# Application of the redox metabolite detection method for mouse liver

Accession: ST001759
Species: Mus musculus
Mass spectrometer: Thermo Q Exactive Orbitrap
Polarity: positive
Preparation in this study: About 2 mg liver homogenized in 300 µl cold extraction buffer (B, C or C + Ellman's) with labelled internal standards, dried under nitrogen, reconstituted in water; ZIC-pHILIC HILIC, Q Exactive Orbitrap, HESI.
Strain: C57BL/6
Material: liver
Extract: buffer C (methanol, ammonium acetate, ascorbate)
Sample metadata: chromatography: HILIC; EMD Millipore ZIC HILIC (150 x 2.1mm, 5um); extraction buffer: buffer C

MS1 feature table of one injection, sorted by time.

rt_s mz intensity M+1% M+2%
237 878.814 1.2e5 - -
237 415.211 8.6e4 - -
237 849.772 6.6e4 - -
237 332.206 6.2e4 - -
237 684.202 4.7e4 - -
237 178.036 3.8e4 - -
237 616.477 3.8e4 - -
237 81.045 3.5e4 - -
237 151.061 3.5e4 - -
237 426.210 3.5e4 - -
237 280.105 3.5e4 - -
237 312.130 3.3e4 - -
237 483.408 3.1e4 - -
238 146.980 2.6e5 - -
238 902.816 2.3e5 - -
238 850.784 1.4e5 - -
238 931.851 1.3e5 65 -
238 905.835 1.2e5 68 -
238 520.436 6.6e4 - -
238 823.757 6.1e4 - -
238 875.788 6.0e4 - -
238 611.184 4.8e4 - -
238 264.126 4.4e4 - -
238 782.721 4.3e4 - -
238 90.091 4.1e4 - -
238 186.149 4.1e4 - -
238 621.439 4.0e4 - -
238 116.071 4.0e4 - -
238 766.690 3.9e4 - -
238 74.060 3.8e4 - -
238 404.236 3.3e4 - -
238 806.722 3.0e4 - -
240 852.797 7.2e4 - -
240 546.464 7.1e4 - -
240 810.752 6.3e4 53 -
240 128.071 5.0e4 - -
240 872.767 3.6e4 - -
240 496.421 3.1e4 - -
241 189.123 1.9e5 - -
241 862.784 5.7e4 63 -
241 355.284 4.5e4 - -
241 212.090 4.1e4 - -
241 362.211 3.9e4 - -
241 253.093 3.7e4 - -
241 225.196 2.9e4 - -
243 294.264 3.1e4 - -
244 865.803 4.2e4 - -
244 109.101 3.1e4 - -
244 252.123 2.7e4 - -
246 230.139 8.0e4 - -
249 219.134 1.2e5 - -
249 88.022 3.2e4 - -
249 372.319 3.0e4 - -
250 296.135 1.5e5 - -
250 290.196 6.6e4 - -
250 236.059 4.3e4 - -
250 289.033 3.5e4 - -
250 233.174 2.8e4 - -
252 262.176 5.8e4 - -
252 348.238 5.2e4 - -
252 354.285 4.9e4 - -
252 168.138 2.9e4 - -
252 208.191 2.8e4 - -
253 903.819 1.6e5 - -
253 260.160 1.0e5 - -
253 134.027 9.8e4 - -
253 851.788 8.3e4 - -
253 162.998 8.1e4 - -
253 273.059 5.3e4 - -
253 444.308 4.7e4 - -
253 205.137 4.2e4 - -
253 332.999 3.1e4 - -
253 738.659 2.9e4 - -
253 188.129 2.9e4 - -
253 201.087 2.5e4 - -
255 245.113 6.6e4 - -
255 252.080 6.2e4 - -
255 124.039 4.1e4 - -
255 825.772 4.1e4 - -
255 665.466 2.8e4 - -
255 535.265 2.7e4 - -
255 152.057 2.7e4 - -
256 234.982 4.4e4 - -
256 257.113 4.2e4 - -
256 199.108 4.1e4 - -
258 242.100 1.7e5 - -
258 712.644 5.4e4 - -
258 834.754 5.0e4 - -
258 274.165 4.9e4 - -
258 284.080 4.9e4 - -
258 401.114 4.7e4 - -
258 306.300 4.4e4 - -
258 319.284 4.0e4 - -
258 72.081 3.8e4 - -
258 907.848 3.7e4 - -
258 333.300 3.7e4 - -
258 242.284 3.6e4 - -
258 752.513 3.0e4 - -
258 164.067 2.9e4 - -
258 157.134 2.9e4 - -
258 258.108 2.8e4 - -
258 177.055 2.8e4 - -
259 600.520 1.2e5 37 -
259 685.616 3.7e4 - -
259 159.157 3.6e4 - -
259 151.112 3.5e4 - -
259 160.133 3.5e4 - -
259 806.722 3.5e4 - -
259 220.182 3.4e4 - -
259 404.236 3.2e4 - -
259 277.237 3.0e4 - -
259 184.097 2.9e4 - -
261 848.768 1.0e5 - -
261 836.768 8.4e4 61 -
261 202.107 8.2e4 - -
261 334.338 5.0e4 - -
261 291.253 4.1e4 - -
261 112.051 3.9e4 - -
261 809.741 3.7e4 - -
261 444.404 3.0e4 - -
261 226.097 2.8e4 - -
262 408.272 8.3e4 - -
262 148.025 6.3e4 - -
262 864.799 6.3e4 - -
262 305.268 6.1e4 - -
262 267.009 3.7e4 - -
262 217.107 2.9e4 - -
264 293.074 5.8e4 - -
264 126.066 4.2e4 - -
264 130.050 3.1e4 - -
264 246.145 2.8e4 - -
264 337.143 2.8e4 - -
264 332.005 2.7e4 - -
265 573.491 1.4e5 - -
265 656.582 9.2e4 - -
265 297.181 4.4e4 - -
265 226.159 3.6e4 - -
265 853.802 3.6e4 - -
265 253.180 3.5e4 - -
265 410.186 3.2e4 - -
265 115.075 3.0e4 - -
265 74.060 2.6e4 - -
267 271.092 2.7e5 10 -
267 137.059 8.4e4 - -
267 768.705 4.9e4 - -
267 577.413 4.2e4 - -
267 194.175 3.2e4 - -
268 203.103 1.1e5 - -
268 143.082 5.3e4 - -
268 215.139 5.0e4 - -
268 240.142 4.1e4 - -
270 157.170 2.5e5 - -
270 155.118 3.7e4 - -
270 119.035 3.6e4 - -
270 270.315 3.5e4 - -
270 682.597 3.3e4 - -
270 215.103 2.8e4 - -
271 289.055 1.7e5 - -
271 334.113 1.2e5 - -
271 929.835 4.6e4 - -
271 933.865 4.4e4 - -
271 152.057 3.8e4 - -
271 446.121 3.5e4 - -
271 252.123 3.2e4 - -
274 208.191 3.4e4 - -
276 407.269 2.8e5 - -
276 211.996 6.1e4 - -
276 225.196 3.7e4 - -
276 872.768 3.7e4 - -
276 173.092 3.6e4 - -
276 169.122 3.1e4 - -
276 522.355 3.0e4 - -
277 171.076 2.3e5 - -
277 116.071 3.3e4 - -
277 665.465 3.0e4 - -
279 371.315 1.1e5 - -
279 173.165 7.5e4 - -
279 346.222 7.3e4 - -
279 116.107 3.8e4 - -
279 416.214 3.5e4 - -
279 190.014 3.1e4 - -
280 218.149 5.2e4 - -
280 190.050 4.6e4 - -
280 309.227 4.4e4 - -
280 251.047 3.9e4 - -
280 175.108 3.8e4 - -
280 101.060 3.8e4 - -
280 245.149 3.4e4 - -
280 273.253 3.4e4 - -
280 172.141 3.2e4 - -
280 240.180 3.0e4 - -
280 229.199 2.9e4 - -
280 439.382 2.8e4 - -
280 612.182 2.8e4 - -
282 418.107 1.5e5 32 -
282 427.139 1.4e5 - -
282 213.160 6.1e4 - -
282 200.165 4.9e4 - -
282 275.075 4.0e4 - -
282 440.089 3.8e4 - -
282 291.049 3.5e4 - -
282 210.134 3.2e4 - -
283 166.073 1.7e5 - -
283 155.154 3.9e4 - -
285 344.206 1.4e5 - -
285 438.092 1.2e5 - -
285 417.114 1.1e5 - -
285 136.048 7.6e4 - -
285 169.170 5.6e4 - -
285 227.125 5.5e4 - -
285 85.028 4.7e4 - -
285 250.043 4.0e4 - -
285 144.102 4.0e4 - -
285 752.514 3.6e4 - -
285 821.741 3.2e4 - -
285 125.096 3.1e4 - -
285 285.200 2.7e4 - -
285 600.468 2.7e4 - -
286 218.134 1.5e5 - -
286 146.118 9.7e4 - -
286 218.128 9.3e4 - -
286 103.956 3.2e4 - -
286 242.284 3.1e4 - -
288 275.258 3.5e4 - -
288 112.051 3.4e4 - -
288 252.123 3.2e4 - -
289 213.098 8.6e4 - -
289 371.032 5.2e4 - -
289 252.159 3.6e4 - -
289 535.265 3.6e4 - -
289 463.147 3.6e4 - -
289 164.067 3.5e4 - -
289 370.432 3.3e4 - -
289 159.065 3.2e4 - -
291 149.060 1.8e5 - -
291 308.117 1.3e5 33 -
291 166.081 1.2e5 - -
291 298.114 1.0e5 - -
291 167.083 7.7e4 - -
291 120.077 6.7e4 - -
291 158.110 5.7e4 - -
291 166.097 5.3e4 - -
291 193.083 4.1e4 - -
291 378.358 4.0e4 - -
291 217.118 3.9e4 - -
291 319.284 3.5e4 - -
291 187.108 3.4e4 - -
291 151.112 3.4e4 - -
292 210.050 2.3e5 - -
292 103.054 2.3e5 - -
292 113.035 1.7e5 - -
292 118.065 1.6e5 - -
292 131.049 1.2e5 - -
292 190.086 1.0e5 - -
292 120.076 7.4e4 - -
292 242.222 7.4e4 - -
292 74.098 6.9e4 - -
292 432.238 6.5e4 - -
292 158.124 6.3e4 - -
292 214.091 5.7e4 - -
292 248.064 5.5e4 - -
292 245.076 5.4e4 - -
292 90.091 4.2e4 - -
292 253.180 3.7e4 - -
292 74.060 3.6e4 - -
292 77.038 3.5e4 - -
292 496.420 2.8e4 - -
292 792.706 2.7e4 - -
292 657.585 2.5e4 - -
294 454.119 1.5e5 - -
294 255.145 1.4e5 - -
294 250.051 1.3e5 - -
294 241.154 1.3e5 - -
294 166.079 1.3e5 - -
294 267.058 1.2e5 - -
294 194.085 1.1e5 - -
294 74.098 9.3e4 - -
294 305.014 7.4e4 - -
294 175.111 6.4e4 - -
294 476.101 5.0e4 - -
294 218.125 4.6e4 - -
294 362.211 4.5e4 - -
294 237.106 4.2e4 - -
294 318.191 3.9e4 - -
295 195.049 1.8e5 - -
295 158.111 7.8e4 - -
295 107.049 6.0e4 - -
295 226.024 5.5e4 - -
295 91.054 5.1e4 - -
295 195.088 4.5e4 - -
295 121.078 4.0e4 - -
295 130.061 3.7e4 - -
295 144.081 3.6e4 - -
295 404.236 2.9e4 - -
295 166.029 2.8e4 - -
297 413.124 1.0e5 - -
297 120.085 7.6e4 - -
297 211.023 6.9e4 - -
297 235.169 6.9e4 - -
297 533.111 5.2e4 - -
297 330.059 5.0e4 - -
297 261.121 4.8e4 - -
297 752.514 3.0e4 - -
297 138.103 3.0e4 - -
297 374.018 2.9e4 - -
297 481.067 2.8e4 - -
298 173.067 2.9e5 - -
298 289.040 2.0e5 - -
298 166.094 1.1e5 - -
298 139.018 6.3e4 - -
298 866.194 4.9e4 - -
298 229.235 3.7e4 - -
298 250.043 3.3e4 - -
298 274.035 3.2e4 - -
298 235.080 3.0e4 - -
298 740.674 2.8e4 - -
298 292.080 2.5e4 - -
300 206.067 4.2e4 - -
300 139.112 3.6e4 - -
300 225.196 3.0e4 - -
300 226.097 2.8e4 - -
301 229.154 1.7e5 - -
301 311.022 5.8e4 - -
301 344.088 5.3e4 - -
301 493.350 4.1e4 - -
301 141.091 3.7e4 - -
301 337.143 3.5e4 - -
301 305.171 2.9e4 - -
303 302.124 8.4e4 - -
303 137.039 7.3e4 - -
303 429.132 5.5e4 - -
303 75.093 3.4e4 - -
304 254.125 1.8e5 - -
304 130.086 1.5e5 - -
304 253.117 5.5e4 - -
304 181.122 3.4e4 - -
304 280.162 3.3e4 - -
304 115.075 2.7e4 - -
304 144.175 2.5e4 - -
306 139.098 1.2e5 - -
306 99.055 4.5e4 - -
306 360.201 4.4e4 - -
306 246.133 4.2e4 - -
306 208.191 3.5e4 - -
306 657.585 3.4e4 - -
306 155.118 3.4e4 - -
306 432.386 3.1e4 - -
306 238.180 2.6e4 - -
307 322.106 7.8e4 - -
307 231.097 3.3e4 - -
307 338.341 3.0e4 - -
309 137.041 1.9e5 - -
309 130.123 1.0e5 - -
309 98.984 6.3e4 - -
309 157.134 3.3e4 - -
309 369.351 3.0e4 - -
309 417.377 2.9e4 - -
309 118.069 2.8e4 - -
309 143.040 2.6e4 - -
309 372.319 2.5e4 - -
310 120.066 6.2e4 - -
310 229.235 4.5e4 - -
310 188.129 3.3e4 - -
310 246.145 3.3e4 - -
312 144.927 9.9e4 - -
312 119.035 5.8e4 - -
312 201.052 4.1e4 - -
312 174.112 3.5e4 - -
312 476.322 3.3e4 - -
312 179.064 3.3e4 - -
313 74.098 1.1e5 - -
313 183.101 3.9e4 - -
313 234.918 2.6e4 - -
313 220.177 2.5e4 - -
313 256.175 2.4e4 - -
315 89.107 2.6e4 - -
316 128.953 2.6e5 - -
316 137.040 1.7e5 - -
316 137.053 5.8e4 - -
316 137.003 5.6e4 - -
316 178.152 4.9e4 - -
316 166.098 4.8e4 - -
316 240.109 4.3e4 - -
316 362.086 3.0e4 - -
316 317.149 2.7e4 - -
316 173.154 2.6e4 - -
316 346.310 2.5e4 - -
316 185.117 2.4e4 - -
318 181.010 1.0e5 - -
318 834.752 2.8e4 - -
318 405.300 2.6e4 - -
320 143.154 8.9e4 - -
320 294.227 6.5e4 - -
320 137.055 5.0e4 - -
320 202.992 4.0e4 - -
320 169.097 3.9e4 - -
320 158.190 3.1e4 - -
320 689.157 3.0e4 - -
320 448.350 2.7e4 - -
320 193.159 2.6e4 - -
